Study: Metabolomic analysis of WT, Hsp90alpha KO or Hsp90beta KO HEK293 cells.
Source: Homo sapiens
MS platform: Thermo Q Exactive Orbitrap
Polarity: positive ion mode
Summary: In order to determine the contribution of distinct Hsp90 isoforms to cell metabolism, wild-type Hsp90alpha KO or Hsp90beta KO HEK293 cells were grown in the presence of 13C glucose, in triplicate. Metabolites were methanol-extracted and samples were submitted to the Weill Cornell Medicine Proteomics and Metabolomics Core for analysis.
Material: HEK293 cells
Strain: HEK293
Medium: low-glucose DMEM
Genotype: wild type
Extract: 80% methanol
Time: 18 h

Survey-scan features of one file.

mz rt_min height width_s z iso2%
102.131 0.79 2.6e4 84 - -
170.129 0.81 5.5e4 37 - -
196.865 1.25 4.2e4 76 - -
198.862 1.32 4.0e4 81 - -
198.010 1.56 3.5e4 73 - -
165.925 1.63 5.9e4 49 - -
223.884 1.63 3.8e4 35 - -
102.131 1.65 2.7e4 11 - -
610.183 1.74 8.2e4 15 1 31
654.331 1.74 3.6e4 9 - -
716.478 1.74 3.4e4 11 - -
672.452 1.74 3.3e4 11 - -
732.472 1.74 3.1e4 14 - -
644.421 1.76 2.8e5 11 1 -
630.405 1.76 2.2e5 13 1 -
658.436 1.76 1.4e5 11 1 -
103.075 1.76 1.4e5 5 - -
614.410 1.76 1.3e5 11 1 -
688.447 1.76 1.1e5 13 1 -
752.515 1.76 9.3e4 13 1 -
782.567 1.76 8.3e4 12 - -
702.462 1.76 7.3e4 11 1 -
684.202 1.76 6.3e4 15 1 57
199.180 1.76 5.6e4 11 - -
88.445 1.76 5.5e4 5 - -
796.541 1.76 5.1e4 10 1 -
538.162 1.76 2.9e4 14 - -
758.568 1.78 2.4e5 12 1 -
760.583 1.78 1.7e5 14 1 19
786.599 1.78 1.3e5 14 1 -
616.390 1.78 8.6e4 14 1 -
674.431 1.78 7.3e4 15 - -
570.384 1.78 6.6e4 15 - -
452.321 1.78 6.3e4 8 - -
756.552 1.78 3.8e4 12 - -
806.567 1.78 3.1e4 11 - -
735.563 1.78 2.7e4 6 - -
572.363 1.80 3.2e5 12 1 -
512.342 1.80 1.9e5 14 1 -
708.488 1.80 1.4e5 13 1 -
808.583 1.80 9.3e4 9 1 -
784.583 1.80 8.0e4 13 1 -
780.551 1.80 4.0e4 15 1 -
744.552 1.80 3.8e4 10 - -
84.057 1.80 3.7e4 49 - -
754.534 1.80 3.5e4 11 - -
794.603 1.80 3.4e4 9 - -
454.300 1.82 3.5e5 14 1 -
472.347 1.82 2.9e5 15 1 -
620.436 1.82 2.7e5 15 1 -
400.305 1.82 2.6e5 15 1 -
732.552 1.82 2.2e5 14 1 18
514.322 1.82 2.1e5 15 1 -
664.462 1.82 2.1e5 14 1 12
88.569 1.82 1.7e5 23 - -
359.239 1.82 1.3e5 16 - -
175.133 1.82 1.3e5 15 - -
730.537 1.82 1.0e5 11 1 -
337.258 1.82 7.1e4 11 - -
101.096 1.82 6.7e4 9 - -
88.695 1.82 5.4e4 16 - -
704.521 1.82 5.1e4 12 - -
783.570 1.82 4.4e4 14 - -
746.567 1.82 4.2e4 10 - -
474.268 1.82 3.8e4 10 - -
718.536 1.82 3.6e4 9 - -
772.583 1.82 3.2e4 11 - -
103.075 1.84 1.7e5 12 - -
414.305 1.84 1.7e5 14 1 -
398.311 1.84 1.5e5 14 1 -
368.228 1.84 1.3e5 12 - -
428.322 1.84 5.8e4 14 - -
558.348 1.84 5.6e4 15 - -
365.217 1.84 4.0e4 12 - -
353.286 1.84 3.5e4 16 - -
703.573 1.84 3.5e4 19 - -
88.820 1.84 3.0e4 11 - -
387.193 1.86 2.9e5 16 1 -
437.193 1.86 2.5e5 15 1 -
281.138 1.86 5.6e4 16 - -
453.167 1.86 5.0e4 18 - -
410.275 1.86 4.4e4 15 - -
187.096 1.86 3.8e4 19 - -
512.985 1.86 3.1e4 13 - -
324.201 1.89 3.4e5 12 1 -
280.175 1.89 1.6e5 14 - -
404.219 1.89 1.5e5 15 1 -
352.232 1.89 1.1e5 12 - -
263.148 1.89 8.5e4 13 - -
165.091 1.89 7.2e4 18 - -
387.179 1.91 2.9e5 16 1 -
354.303 1.91 2.1e5 15 - -
694.421 1.91 1.5e5 18 - -
716.434 1.91 1.3e5 16 1 -
310.258 1.91 1.3e5 18 1 -
672.910 1.91 1.2e5 16 - -
473.264 1.91 1.2e5 15 - -
256.190 1.91 1.1e5 15 - -
294.191 1.91 9.4e4 11 - -
356.264 1.91 8.0e4 15 - -
395.311 1.91 6.0e4 15 - -
409.174 1.91 5.8e4 12 - -
673.411 1.91 4.7e4 18 - -
428.274 1.91 4.2e4 16 - -
434.244 1.91 3.8e4 18 - -
375.214 1.91 3.7e4 15 - -
382.316 1.91 3.2e4 11 - -
322.222 1.91 2.9e4 7 - -
267.122 1.91 2.7e4 14 - -
472.301 1.91 2.7e4 12 - -
284.185 1.93 3.2e5 15 1 -
650.395 1.93 2.5e5 16 - -
628.382 1.93 2.5e5 16 2 -
243.183 1.93 1.2e5 14 2 -
738.447 1.93 8.9e4 18 2 -
370.280 1.93 7.7e4 16 - -
326.254 1.93 7.3e4 15 - -
607.372 1.93 6.8e4 18 - -
445.233 1.93 6.4e4 14 - -
760.460 1.93 6.3e4 11 - -
485.357 1.93 5.5e4 20 - -
782.974 1.93 3.0e4 9 - -
83.058 1.93 2.7e4 28 - -
460.269 1.93 2.7e4 11 - -
421.259 1.95 6.1e4 22 2 -
409.161 1.95 3.6e4 19 - -
465.285 1.95 2.9e4 11 - -
584.356 1.97 1.8e5 22 2 -
316.211 1.97 1.7e5 15 1 -
672.408 1.97 1.7e5 19 - -
342.249 1.97 7.1e4 14 - -
252.159 1.97 5.4e4 13 - -
443.272 1.97 4.1e4 18 - -
527.661 1.97 3.4e4 16 3 -
117.091 1.97 3.0e4 28 - -
196.097 1.97 2.7e4 8 - -
328.232 1.97 2.7e4 14 - -
650.896 1.99 1.5e5 18 - -
312.238 1.99 1.2e5 13 - -
694.923 1.99 8.4e4 18 2 -
281.195 1.99 7.2e4 11 - -
268.211 1.99 6.8e4 11 - -
716.936 1.99 6.7e4 19 - -
191.164 1.99 5.1e4 24 - -
651.398 1.99 4.9e4 20 - -
224.185 1.99 2.7e4 8 - -
760.220 1.99 2.6e4 77 - -
606.369 2.01 2.3e5 18 2 -
562.343 2.01 1.9e5 19 2 -
251.185 2.01 1.0e5 16 - -
540.831 2.01 8.1e4 18 2 -
295.211 2.01 3.9e4 15 - -
696.436 2.01 3.9e4 14 - -
237.169 2.03 3.2e5 11 1 -
254.196 2.03 2.0e5 10 - -
518.317 2.03 8.6e4 23 2 -
692.405 2.03 6.1e4 17 1 -
207.159 2.03 4.9e4 18 - -
377.233 2.03 3.3e4 13 - -
238.143 2.05 9.6e4 13 - -
210.170 2.05 6.7e4 15 - -
284.206 2.05 6.1e4 11 - -
652.410 2.05 6.0e4 18 - -
399.246 2.05 5.3e4 15 2 -
736.431 2.05 4.0e4 14 - -
379.248 2.05 3.3e4 16 - -
225.196 2.05 3.2e4 32 - -
193.143 2.07 1.5e5 14 - -
223.154 2.07 1.5e5 12 - -
240.180 2.07 1.4e5 10 - -
540.330 2.07 1.2e5 22 - -
608.384 2.07 8.7e4 17 1 -
496.303 2.07 6.7e4 24 2 -
238.120 2.07 2.7e4 13 - -
564.358 2.09 1.2e5 14 1 -
604.353 2.09 8.8e4 15 1 -
560.327 2.09 8.0e4 15 1 -
648.379 2.09 7.4e4 15 1 -
474.290 2.09 3.9e4 22 2 -
520.332 2.12 1.3e5 14 - -
141.102 2.12 3.7e4 22 - -
226.143 2.14 3.7e4 14 - -
179.128 2.16 2.0e5 12 - -
476.306 2.16 1.3e5 15 1 -
196.154 2.16 9.5e4 12 - -
516.301 2.16 7.2e4 13 1 -
260.168 2.16 3.6e4 14 - -
432.280 2.18 1.6e5 12 1 -
472.275 2.18 4.5e4 14 - -
521.336 2.18 3.1e4 17 - -
388.254 2.20 1.2e5 14 1 -
152.107 2.20 8.8e4 14 - -
246.152 2.20 6.0e4 12 - -
230.248 2.22 8.4e4 21 - -
128.107 2.25 1.0e5 36 - -
308.206 2.25 6.8e4 12 - -
456.280 2.25 3.8e4 13 - -
428.248 2.25 2.7e4 16 - -
412.253 2.27 1.2e5 14 1 -
344.227 2.27 1.0e5 14 - -
232.136 2.29 4.4e4 12 - -
368.227 2.38 2.7e5 16 1 -
300.201 2.38 7.8e4 18 - -
283.175 2.40 2.8e4 16 - -
343.295 2.44 3.4e4 24 - -
324.201 2.47 2.8e5 20 1 -
239.149 2.47 6.3e4 20 - -
307.175 2.47 4.6e4 17 - -
218.121 2.47 3.3e4 16 - -
192.159 2.51 2.8e5 24 - -
272.131 2.51 6.9e4 21 1 -
354.212 2.53 7.0e4 20 1 -
256.175 2.53 5.9e4 20 - -
193.163 2.60 2.7e4 20 - -
293.159 2.64 3.0e4 22 - -
195.123 2.66 1.5e5 21 - -
144.048 2.66 1.2e5 21 - -
263.149 2.66 3.2e4 15 - -
212.149 2.66 2.9e4 20 - -
310.186 2.69 2.1e5 16 1 -
204.105 2.69 1.1e5 16 1 -
155.118 2.69 9.2e4 22 - -
227.175 2.71 2.2e5 13 1 -
280.175 2.71 5.6e4 20 - -
265.111 2.71 4.8e4 25 - -
160.076 2.75 2.6e5 17 1 -
114.087 2.77 4.0e4 25 - -
198.052 2.80 1.0e5 15 - -
249.133 2.86 1.4e5 9 1 -
266.159 2.86 1.4e5 9 1 -
271.115 2.86 4.6e4 9 - -
96.922 2.86 3.0e4 182 - -
135.101 2.86 2.9e4 91 - -
244.190 2.88 1.2e5 7 - -
226.180 2.88 6.8e4 7 - -
245.186 2.88 3.9e4 8 - -
151.096 2.91 2.2e5 15 - -
190.089 2.91 9.6e4 7 - -
168.123 2.91 8.2e4 16 - -
173.079 2.91 3.2e4 16 - -
266.172 2.91 2.9e4 5 - -
304.117 3.15 5.0e4 36 - -
303.113 3.22 2.6e5 46 - -
203.183 3.22 3.2e4 46 - -
301.106 3.24 8.6e4 47 - -
302.110 3.24 4.3e4 37 - -
250.903 3.28 2.8e4 143 - -
202.180 3.30 2.4e5 64 - -
216.061 3.30 5.1e4 56 - -
223.884 3.30 4.1e4 169 - -
232.993 3.30 2.8e4 52 - -
86.024 3.32 4.4e4 215 - -
97.040 3.32 4.3e4 211 - -
292.046 3.35 2.9e4 47 - -
175.034 3.37 2.0e5 49 1 -
176.074 3.46 4.5e4 45 - -
165.925 3.54 7.1e4 165 - -
260.185 3.63 6.7e4 55 - -
100.039 3.63 6.5e4 206 - -
192.944 3.63 3.7e4 68 - -
225.881 3.63 3.0e4 143 - -
107.967 3.66 1.3e5 257 - -
126.066 3.68 8.7e4 38 - -
263.096 3.74 6.7e4 33 - -
134.060 3.79 3.6e5 6 - -
302.196 3.79 1.4e5 41 - -
170.071 3.83 3.6e4 26 - -
171.078 3.87 4.7e4 17 - -
124.076 3.89 7.2e4 31 - -
192.063 3.92 4.8e4 17 - -
170.074 3.94 9.0e4 19 - -
151.061 3.94 6.7e4 30 - -
193.097 3.94 2.9e4 21 - -
190.053 4.09 4.9e4 26 - -
187.096 4.11 2.9e4 47 - -
248.176 4.13 5.8e4 39 - -
268.152 4.15 4.6e4 33 - -
161.018 4.18 5.7e4 21 - -
283.122 4.20 2.1e5 42 1 6
150.055 4.24 1.9e5 18 1 -
246.159 4.28 3.4e4 33 - -
162.058 4.31 5.6e4 29 - -
192.069 4.33 3.6e4 29 - -
77.070 4.35 2.9e4 25 - -
214.942 4.37 3.7e4 124 - -
244.154 4.39 4.9e4 41 - -
305.085 4.42 5.3e4 24 - -
283.103 4.42 5.0e4 25 - -
206.117 4.42 3.8e4 37 - -
137.046 4.50 1.7e5 48 1 -
180.102 4.50 5.4e4 41 - -
198.010 4.61 5.4e4 236 - -
240.102 4.64 1.4e5 31 1 -
220.996 4.66 4.4e4 20 - -
150.112 4.74 1.4e5 10 - -
239.106 4.77 2.9e4 16 - -
256.143 4.83 3.0e4 25 - -
232.144 4.85 7.5e4 22 - -
236.167 4.87 3.2e5 23 1 -
186.112 4.87 5.7e4 55 - -
232.170 4.87 4.0e4 23 - -
251.077 4.90 6.4e4 18 - -
273.059 4.90 3.0e4 17 - -
254.136 4.92 1.4e5 23 1 -
233.152 4.92 6.2e4 22 - -
321.010 4.92 4.9e4 22 - -
236.032 4.94 2.5e5 21 1 -
293.991 4.94 5.3e4 21 - -
85.028 4.94 4.1e4 23 - -
174.112 4.94 4.0e4 31 - -
312.068 4.94 3.2e4 19 - -
174.055 4.96 5.0e4 19 - -
173.081 4.96 4.2e4 25 - -
167.093 4.98 1.2e5 13 - -
238.987 5.02 4.2e4 114 - -
229.155 5.13 1.0e5 39 - -
148.993 5.16 9.4e4 263 - -
319.054 5.22 3.1e4 174 - -
114.061 5.31 3.0e4 12 - -
80.049 5.37 3.5e5 40 - -
115.063 5.40 1.3e5 16 - -
221.026 5.40 4.1e4 14 - -
249.107 5.42 1.5e5 13 - -
152.022 5.42 1.2e5 17 - -
158.030 5.42 4.4e4 18 - -
194.007 5.42 4.1e4 14 - -
253.060 5.42 3.7e4 19 - -
86.071 5.42 3.2e4 18 - -
118.086 5.44 3.4e5 225 - -
177.075 5.44 1.4e5 18 - -
172.119 5.44 1.3e5 15 - -
271.092 5.44 7.2e4 19 - -
170.117 5.44 3.8e4 31 - -
293.074 5.44 3.8e4 18 - -
148.043 5.46 8.3e4 17 - -
166.072 5.48 1.5e5 24 - -
188.128 5.48 4.2e4 34 - -
192.102 5.52 3.6e4 44 - -
131.162 5.57 2.4e5 6 - -
85.028 5.57 9.8e4 8 - -
197.128 5.57 5.0e4 19 - -
267.108 5.61 2.4e5 19 1 -
144.927 5.63 5.5e4 87 - -
219.136 5.65 2.1e5 20 - -
159.065 5.67 1.7e5 20 1 -
241.123 5.67 8.1e4 18 - -
127.623 5.67 4.4e4 14 - -
256.094 5.67 3.8e4 19 - -
435.270 5.67 3.4e4 10 - -
303.156 5.67 3.0e4 77 - -
181.047 5.69 3.9e4 18 - -
127.621 5.69 3.0e4 14 - -
244.932 5.69 2.9e4 25 - -
168.946 5.71 4.9e4 53 - -
207.078 5.71 4.3e4 27 - -
197.960 5.71 4.0e4 14 - -
218.156 5.74 8.2e4 19 - -
216.171 5.74 2.9e4 19 - -
304.007 5.76 4.7e4 28 - -
238.937 5.76 3.9e4 75 - -
218.104 5.76 3.9e4 24 - -
302.974 5.76 2.9e4 45 - -
218.130 5.78 2.9e5 22 - -
218.153 5.78 1.4e5 22 - -
220.971 5.78 4.8e4 83 - -
234.133 5.78 2.8e4 52 - -
88.076 5.80 3.7e5 13 1 -
215.139 5.80 8.5e4 20 - -
199.039 5.80 6.1e4 76 - -
218.159 5.80 5.4e4 18 - -
285.082 5.80 4.8e4 18 - -
759.221 5.80 2.9e4 23 - -
189.123 5.84 6.6e4 23 - -
229.987 5.86 3.1e4 15 - -
235.059 5.86 2.9e4 13 - -
197.027 5.86 2.6e4 17 - -
241.154 5.88 5.5e4 24 - -
206.055 5.88 4.2e4 105 - -
189.073 5.90 1.3e5 14 - -
232.049 5.90 1.2e5 15 - -
146.117 5.90 9.2e4 20 - -
175.045 5.90 7.5e4 15 - -
327.033 5.90 5.4e4 14 - -
191.022 5.90 4.6e4 14 - -
216.072 5.90 4.5e4 15 - -
291.056 5.90 4.2e4 14 - -
386.087 5.90 3.9e4 14 - -
213.004 5.90 3.3e4 17 - -
329.083 5.90 2.7e4 12 - -
139.050 5.93 8.4e4 19 - -
127.123 5.93 3.9e4 19 - -
206.027 5.95 8.4e4 86 - -
168.123 5.97 3.2e4 58 - -
179.994 5.99 5.6e4 88 - -
146.019 5.99 5.4e4 56 - -
223.107 5.99 2.9e4 17 - -
184.108 5.99 2.7e4 21 - -
271.074 6.01 3.9e4 16 - -
164.930 6.03 3.5e4 92 - -
200.176 6.06 8.3e4 16 - -
